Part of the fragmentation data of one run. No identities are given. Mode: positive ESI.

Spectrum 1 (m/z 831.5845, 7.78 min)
strong (>30%): 719.479 720.486 589.336 607.345
medium (5-30%): 608.355 477.215 701.468 828.847 685.440 590.348

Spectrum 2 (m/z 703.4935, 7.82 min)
strong (>30%): 591.383 462.279 350.151 434.283 322.154 304.143 286.136 479.256 463.276 592.394
medium (5-30%): 323.160 245.113 546.405 367.127

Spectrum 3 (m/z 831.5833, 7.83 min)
strong (>30%): 719.471 720.473 701.457 607.342 589.328 495.209 477.205 702.453 685.436 829.619

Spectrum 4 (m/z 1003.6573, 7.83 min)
strong (>30%): 377.115 1001.723 1000.708 943.655 331.107
medium (5-30%): 359.103 831.542 395.129 378.122 944.663 285.096 945.659 313.099 303.114 337.112 341.093 999.693 349.115 832.533 888.598

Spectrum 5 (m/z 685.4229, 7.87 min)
strong (>30%): 685.436

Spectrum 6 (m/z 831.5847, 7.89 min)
strong (>30%): 719.472 589.334 720.476 477.204 701.462 590.336 607.339
medium (5-30%): 391.271 495.208 829.570 726.526

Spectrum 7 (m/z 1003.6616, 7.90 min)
strong (>30%): 377.120 1001.729 1000.713 943.667 331.107 395.131 359.102 944.658
medium (5-30%): 940.694 285.104 349.115 999.712

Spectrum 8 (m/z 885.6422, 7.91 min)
strong (>30%): 883.609 643.462 773.535 882.236 881.640 882.591 882.929 883.937

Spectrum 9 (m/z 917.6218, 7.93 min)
strong (>30%): 914.673 915.679 857.617 745.487
medium (5-30%): 805.514 351.095 913.664 633.360 858.630 802.547 746.492 287.076 807.520 803.560 801.546 915.130 261.096

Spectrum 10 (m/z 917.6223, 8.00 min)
strong (>30%): 857.622 914.678 351.099 745.499 915.680 858.627 333.091 305.093
medium (5-30%): 805.516 261.101 859.624 746.488 633.362 802.560 287.084 259.092 307.109 352.112 913.658 747.494 634.362 289.100 801.558 315.076 445.248 334.093 806.524 748.509

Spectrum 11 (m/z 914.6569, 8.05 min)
strong (>30%): 857.622 351.100 745.491 912.667 333.089 858.621
medium (5-30%): 305.097 287.086 746.501 805.519 801.555 323.101 633.368 802.553 391.283 689.427 315.086 261.107 800.539 259.088 352.106 407.162 803.545 859.632 445.250

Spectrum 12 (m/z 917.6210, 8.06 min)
strong (>30%): 351.103 857.630 914.690 858.633 745.501 333.093 915.690 305.095
medium (5-30%): 859.638 633.362 805.525 287.084 746.501 391.272 801.569 802.561 311.112 747.507 261.105 315.079 915.128 334.103 913.649 293.098 247.089 860.649 445.257 803.555

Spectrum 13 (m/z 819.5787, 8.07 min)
strong (>30%): 817.593 707.477 708.488
medium (5-30%): 595.349 815.595 705.472

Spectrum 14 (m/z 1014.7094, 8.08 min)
strong (>30%): 1012.730
medium (5-30%): 1011.687 954.725 952.701 349.125 406.188 388.182 842.597 957.684 1011.204 331.115 953.718 841.592 367.137 285.105 303.114 360.184 955.734 845.551 446.178 843.607 894.714

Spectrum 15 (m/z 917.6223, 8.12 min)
strong (>30%): 351.105 857.624 333.091 858.629 914.672 915.676 305.095 745.491 746.499
medium (5-30%): 293.163 391.276 352.108 287.082 259.091 859.633 805.524 315.078 445.258 747.503 311.103 633.362 361.154 913.672 806.530 915.145 634.376 261.111 247.086

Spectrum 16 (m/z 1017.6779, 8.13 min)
strong (>30%): 1014.740 1015.744 349.122 303.113
medium (5-30%): 1013.729 331.113 957.687 367.132 321.127 958.683 845.555 285.110 388.168 350.132 313.100 954.719 406.184 332.118 955.734 304.124 368.133 241.114 897.651 842.586 1015.374

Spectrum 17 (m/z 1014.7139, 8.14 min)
strong (>30%): 1012.721 349.124 303.116 367.133 1011.687 321.129 958.699
medium (5-30%): 957.688 406.186 897.649 285.111 331.117 313.109 955.720 388.171 342.165 785.532 842.589 952.704 370.158

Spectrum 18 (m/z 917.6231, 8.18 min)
strong (>30%): 351.105 857.632 305.098 333.094 745.505 858.641 311.108 915.668 259.091 914.677
medium (5-30%): 287.089 746.514 805.530 269.081 389.163 293.167 445.255 859.649 241.080 309.097 334.099 323.102 247.092 747.521 633.373 352.104 802.562 806.553

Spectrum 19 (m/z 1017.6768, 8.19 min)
strong (>30%): 1014.750 1015.750 349.123
medium (5-30%): 367.136 350.133 1013.744 303.121 331.116 957.692 955.727 321.128 785.537 257.117 360.182 954.726 313.102 406.197 958.691 285.108

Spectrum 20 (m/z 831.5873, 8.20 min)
strong (>30%): 719.483 607.355 720.489
medium (5-30%): 589.337 608.360 828.881

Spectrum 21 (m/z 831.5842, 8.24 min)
strong (>30%): 719.479 607.349 720.482
medium (5-30%): 608.350 721.488 495.212 775.554 829.567 828.885

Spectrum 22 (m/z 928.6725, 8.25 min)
strong (>30%): 926.689
medium (5-30%): 323.106 869.684 814.565 868.688 362.155 924.651 816.578 925.644 817.579 815.564 704.448 757.555 926.269 644.429

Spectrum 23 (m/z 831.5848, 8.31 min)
strong (>30%): 719.478 720.479 607.347
medium (5-30%): 608.353 721.486 533.268 589.331 495.220 477.204 663.409 609.357 551.291 285.089 775.551
weak (<5%): 267.079 645.402 391.283

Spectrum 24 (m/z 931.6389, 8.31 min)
strong (>30%): 928.695 929.698 323.108 871.638
medium (5-30%): 305.094 927.683 259.086 868.678 647.373 869.674 324.107 872.645 759.522 756.544 819.530 277.098 306.101 501.318 362.155 287.085 816.570 760.522 757.545
weak (<5%): 502.324 316.143 873.646 870.690 644.416

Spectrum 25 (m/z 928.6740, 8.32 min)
strong (>30%): 926.686
medium (5-30%): 759.509 305.099 756.542 871.645 323.106 868.673 925.695 362.152 869.680 872.638 814.551 259.088 816.563 819.536 815.560 924.642 287.090 290.165 644.413 360.132 501.327 757.538 870.659 760.513 647.382

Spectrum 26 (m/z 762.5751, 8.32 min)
strong (>30%): 650.465 760.490 306.130 494.346 651.474 426.198 539.342 538.333 606.476 260.117 262.138 759.832 362.185 760.173

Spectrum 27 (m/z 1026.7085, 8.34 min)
strong (>30%): 418.180 966.713 400.173 372.173 419.179
medium (5-30%): 967.722 794.558 906.686 344.177 308.158 336.154 217.093 354.159 855.589

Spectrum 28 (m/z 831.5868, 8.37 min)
strong (>30%): 719.475 607.343 720.480
medium (5-30%): 608.349 589.330 721.480 533.261 495.220 775.536 267.080 615.506 590.340 663.405 551.278 661.467 773.595 828.855 391.275 829.517
weak (<5%): 645.397 827.552 776.546

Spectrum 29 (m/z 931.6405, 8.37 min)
strong (>30%): 928.699 929.698 323.105 305.093 871.637
medium (5-30%): 259.088 759.508 872.634 927.680 277.102 869.674 756.547 362.152 287.084 647.381 868.673 501.313 699.481 760.514 341.118 757.545 816.569 811.605 324.106 819.532 588.355 873.649 587.367

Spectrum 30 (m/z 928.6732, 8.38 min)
strong (>30%): 926.694 323.104 925.704 305.096 871.643 259.089 868.671 759.504 362.154 756.544
medium (5-30%): 277.098 872.630 816.568 869.671 287.085 757.550 324.114 924.635 316.140 819.538 647.383 817.575 815.560

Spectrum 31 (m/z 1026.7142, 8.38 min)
strong (>30%): 418.177 966.708 354.166 1024.695 400.164
medium (5-30%): 419.180 906.684 372.173 967.715 854.589

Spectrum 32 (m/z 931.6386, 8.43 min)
strong (>30%): 323.104 928.699 929.703 305.094 871.643
medium (5-30%): 759.514 277.101 259.087 287.087 872.643 324.110 760.516 362.155 756.556 927.698 811.618 868.677 306.100 869.679 819.533 820.552 699.484 295.112 501.312 288.082 673.454 270.143 647.385

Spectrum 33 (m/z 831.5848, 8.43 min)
strong (>30%): 719.478 720.476 607.350 608.353
medium (5-30%): 721.487 775.546

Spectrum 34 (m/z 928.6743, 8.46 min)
strong (>30%): 323.106 871.638 926.680 305.096 759.511 277.097 259.089 362.155
medium (5-30%): 868.676 287.088 341.116 699.484 811.617 819.530 872.655 587.354 817.572 925.688 816.574 647.390 924.635 306.097 760.525 869.672 316.146 757.554

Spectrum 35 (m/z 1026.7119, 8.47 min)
strong (>30%): 418.186 966.715 400.167 372.178 344.177 373.180 914.595

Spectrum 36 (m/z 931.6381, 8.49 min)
strong (>30%): 929.713 928.712 323.112 305.099 277.105 871.650
medium (5-30%): 259.093 759.523 287.087 699.489 324.112 872.655 760.525 819.544 587.368 816.576 927.688 812.628 868.690 295.117 362.154 241.074 647.382 306.102 811.624 756.560 757.559 501.327

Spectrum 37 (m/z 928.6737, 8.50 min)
strong (>30%): 323.110 926.697 871.652 305.096 277.103 259.094 759.521
medium (5-30%): 868.680 756.566 287.089 869.698 699.497 816.578 819.546 295.112 924.673 757.553 866.673 362.165 475.222 587.368 872.652 647.387 341.125 754.540 811.617 867.667 870.689

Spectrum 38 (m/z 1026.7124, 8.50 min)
strong (>30%): 400.176 966.732 967.731 1024.714 418.186 217.097 854.599 968.723

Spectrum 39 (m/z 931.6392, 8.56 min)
strong (>30%): 928.701 929.703 323.110 305.099
medium (5-30%): 871.646 277.098 287.084 259.089 868.677 927.683 872.655 757.553 869.683 306.098 699.497 295.110 873.640

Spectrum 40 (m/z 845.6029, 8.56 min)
strong (>30%): 842.657 843.659 733.494
medium (5-30%): 730.530 621.367 279.078 734.501 731.540 561.346 841.652 618.398 673.482 622.369 509.238 785.596 562.342

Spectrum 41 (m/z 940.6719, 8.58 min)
strong (>30%): 374.157 937.154 328.148 880.680 881.683 769.556 831.613 392.168 937.635 833.609 768.549 938.645 832.615 284.162 828.569
medium (5-30%): 656.418 829.586 300.157 836.633 657.424 346.162

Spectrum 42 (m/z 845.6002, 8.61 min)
strong (>30%): 842.655 843.657 730.529 733.495
medium (5-30%): 731.528 785.600 561.345 734.503 279.081 621.359 673.460 235.087 618.396 786.606 841.646 619.392 622.379 509.239 787.603 491.223 674.472 506.264 488.262 562.349
weak (<5%): 735.491 297.091 605.460 449.212

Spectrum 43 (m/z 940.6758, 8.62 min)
strong (>30%): 374.154 768.542 328.147 881.679 880.674 828.574 656.416 346.153 284.157
medium (5-30%): 769.553 302.170 392.167 936.648 937.637 937.133 938.650 375.153 501.315 685.471 300.154 282.145 657.417 882.688 318.164

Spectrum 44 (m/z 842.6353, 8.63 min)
strong (>30%): 733.491 730.532 785.598 673.471 561.335 731.536 840.646 621.365 618.399 279.077
medium (5-30%): 297.090 734.492 839.583 619.401 235.086 786.601 838.883 449.207 674.462 562.341 506.270 509.237

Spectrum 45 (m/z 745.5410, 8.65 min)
strong (>30%): 633.437 521.306 522.309
medium (5-30%): 634.434 409.177 743.528 311.291 635.451 410.183

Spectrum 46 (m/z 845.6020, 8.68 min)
strong (>30%): 673.470 279.078 785.597 842.656 733.490 561.338 786.601 843.662 674.471 734.502
medium (5-30%): 297.090 621.363 562.341 235.086 730.528 261.065 787.603 622.367 280.080 251.083 207.092 449.210 735.500 618.396 731.529 604.447 217.075 509.231

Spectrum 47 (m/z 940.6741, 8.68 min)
strong (>30%): 880.671 374.153 768.541 881.669 828.567 656.419 302.167
medium (5-30%): 769.549 375.153 346.155 356.146 544.287 328.146 829.583 392.168 284.156 936.656 282.141 938.616 300.148 330.164 716.431 937.617 657.423

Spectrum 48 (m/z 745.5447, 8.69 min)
strong (>30%): 633.438 521.312 634.438
medium (5-30%): 522.305 409.178 709.378

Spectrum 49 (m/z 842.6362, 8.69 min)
strong (>30%): 673.469 785.594 561.338 279.077 733.489 297.089 840.639 730.525
medium (5-30%): 786.598 621.363 449.209 674.473 261.065 618.401 207.091 734.502 235.086 600.386 731.530 616.382 603.347 251.084 317.164 233.072 839.573 562.345 305.163 509.229

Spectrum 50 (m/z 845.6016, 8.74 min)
strong (>30%): 279.077 673.464 785.591 733.487 842.651 843.654 786.593 297.087 561.335
medium (5-30%): 674.467 734.495 621.359 730.523 562.337 235.087 251.081 280.082 233.068 317.162 618.397 449.211 787.595 261.066 731.527 622.368 207.089 841.631 675.475

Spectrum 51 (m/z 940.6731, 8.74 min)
strong (>30%): 880.668 374.147 768.542 881.669 828.554 769.544 937.147
medium (5-30%): 328.147 937.615 656.407 938.631 302.164 392.156 657.410 256.155 685.464 835.638 375.152

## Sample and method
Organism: Pseudomonas fluorescens
MS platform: Bruker micrOTOF II
Sample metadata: method: Bruker micrOTOF II LC-MS/MS; setting: wheat rhizosphere
Dataset: Large Pseudomonas UK Collection
Keywords: proteomics
Accession: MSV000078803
